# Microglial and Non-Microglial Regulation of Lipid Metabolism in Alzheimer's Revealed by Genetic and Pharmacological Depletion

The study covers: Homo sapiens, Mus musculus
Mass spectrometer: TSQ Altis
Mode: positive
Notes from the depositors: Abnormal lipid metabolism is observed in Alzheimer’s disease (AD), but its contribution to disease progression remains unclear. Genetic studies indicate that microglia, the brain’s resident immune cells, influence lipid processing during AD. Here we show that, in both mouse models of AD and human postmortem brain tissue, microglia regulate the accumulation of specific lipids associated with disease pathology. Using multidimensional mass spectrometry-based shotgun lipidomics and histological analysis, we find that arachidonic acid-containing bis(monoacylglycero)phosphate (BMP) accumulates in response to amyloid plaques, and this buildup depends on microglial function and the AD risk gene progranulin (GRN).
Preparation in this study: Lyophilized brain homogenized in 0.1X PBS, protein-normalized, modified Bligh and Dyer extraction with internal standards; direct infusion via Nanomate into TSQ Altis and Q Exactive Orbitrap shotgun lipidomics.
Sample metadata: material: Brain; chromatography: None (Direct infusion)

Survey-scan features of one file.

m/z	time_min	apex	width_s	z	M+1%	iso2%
961.1	5.64	1.8e5	4	-	-	-
866.9	5.66	2.8e5	9	-	-	-
658.9	5.66	2.7e5	25	-	-	-
911.7	5.66	2.6e5	30	-	-	-
871.0	5.66	2.6e5	6	-	-	-
897.0	5.66	2.1e5	20	-	-	-
650.4	5.67	2.9e5	24	-	-	-
687.0	5.67	2.8e5	6	-	-	-
827.3	5.67	2.7e5	5	-	-	-
926.1	5.67	2.5e5	28	-	-	-
928.1	5.67	2.5e5	18	-	-	-
658.0	5.67	2.5e5	21	-	-	-
629.8	5.67	2.4e5	22	-	-	-
988.6	5.67	2.4e5	12	-	-	-
990.1	5.67	2.2e5	33	-	-	-
966.4	5.68	2.6e5	26	-	-	-
980.1	5.68	2.4e5	13	-	-	-
954.9	5.68	2.1e5	5	-	-	-
962.1	5.70	2.7e5	18	-	-	-
641.0	5.70	2.7e5	10	-	-	-
937.7	5.70	2.6e5	4	-	-	-
634.2	5.70	2.6e5	38	-	-	-
718.6	5.70	2.5e5	29	-	-	-
988.3	5.70	2.4e5	20	1	97	-
728.6	5.70	2.2e5	18	-	-	-
613.7	5.70	2.1e5	8	-	-	-
999.2	5.70	2.0e5	3	-	-	-
751.9	5.71	2.8e5	7	-	-	-
655.4	5.71	2.5e5	22	-	-	-
627.9	5.71	2.1e5	5	-	-	-
877.7	5.72	2.8e5	7	-	-	-
608.8	5.72	2.8e5	10	-	-	-
745.3	5.72	2.8e5	14	-	-	-
976.9	5.72	2.7e5	9	-	-	-
979.4	5.72	2.6e5	38	-	-	-
955.5	5.72	2.4e5	43	-	-	-
982.9	5.72	2.0e5	24	-	-	-
880.9	5.72	1.9e5	6	-	-	-
779.0	5.74	2.7e5	9	-	-	-
845.9	5.74	2.7e5	19	-	-	-
985.6	5.74	2.4e5	37	-	-	-
609.6	5.74	2.4e5	12	-	-	-
984.3	5.74	2.4e5	10	-	-	-
964.4	5.74	2.0e5	7	-	-	-
958.2	5.74	1.9e5	15	-	-	-
910.0	5.75	2.6e5	15	-	-	-
646.0	5.75	2.3e5	4	-	-	-
893.3	5.75	2.2e5	7	-	-	-
994.2	5.75	1.9e5	14	-	-	-
880.1	5.76	2.8e5	13	-	-	-
917.8	5.76	2.6e5	31	-	-	-
643.9	5.76	2.5e5	17	-	-	-
935.0	5.76	2.2e5	8	-	-	-
726.9	5.76	2.0e5	5	-	-	-
979.0	5.76	1.8e5	5	-	-	-
675.0	5.78	2.5e5	4	-	-	-
916.8	5.78	2.5e5	7	-	-	-
621.8	5.79	2.7e5	10	-	-	-
942.2	5.79	2.3e5	12	1	95	-
698.1	5.79	2.2e5	7	-	-	-
874.6	5.80	3.0e5	24	-	-	-
601.0	5.80	2.9e5	12	-	-	-
761.9	5.80	2.8e5	6	-	-	-
744.5	5.80	2.7e5	42	-	-	-
699.8	5.80	2.6e5	19	-	-	-
664.9	5.80	2.6e5	24	-	-	-
919.0	5.80	2.5e5	16	-	-	-
748.9	5.80	2.0e5	9	-	-	-
889.1	5.80	1.7e5	7	-	-	-
878.3	5.82	2.8e5	7	-	-	-
868.0	5.82	2.5e5	9	-	-	-
898.9	5.82	2.4e5	16	-	-	-
987.0	5.82	2.0e5	10	-	-	-
987.9	5.82	2.0e5	10	-	-	-
748.7	5.83	3.0e5	18	-	-	-
953.9	5.83	2.2e5	7	-	-	-
892.6	5.85	2.9e5	10	-	-	-
965.5	5.85	2.9e5	29	-	-	-
702.5	5.85	2.8e5	30	-	-	-
964.5	5.85	2.7e5	29	-	-	-
984.6	5.85	2.6e5	14	-	-	-
672.6	5.86	2.5e5	36	-	-	-
647.8	5.86	2.3e5	6	-	-	-
928.6	5.87	2.9e5	4	-	-	-
704.6	5.87	2.6e5	22	-	-	-
951.9	5.87	2.3e5	6	-	-	-
665.7	5.89	2.8e5	10	-	-	-
858.0	5.89	2.6e5	9	-	-	-
997.7	5.89	2.4e5	9	-	-	-
703.1	5.89	2.2e5	17	-	-	-
969.4	5.89	2.1e5	22	-	-	-
671.9	5.89	2.1e5	12	-	-	-
909.0	5.89	2.1e5	10	-	-	-
933.6	5.89	1.8e5	4	-	-	-
649.0	5.90	2.9e5	43	-	-	-
733.6	5.90	2.7e5	4	-	-	-
667.6	5.90	2.4e5	7	-	-	-
905.2	5.90	2.1e5	4	-	-	-
958.1	5.90	2.0e5	7	-	-	-
938.0	5.90	2.0e5	7	-	-	-
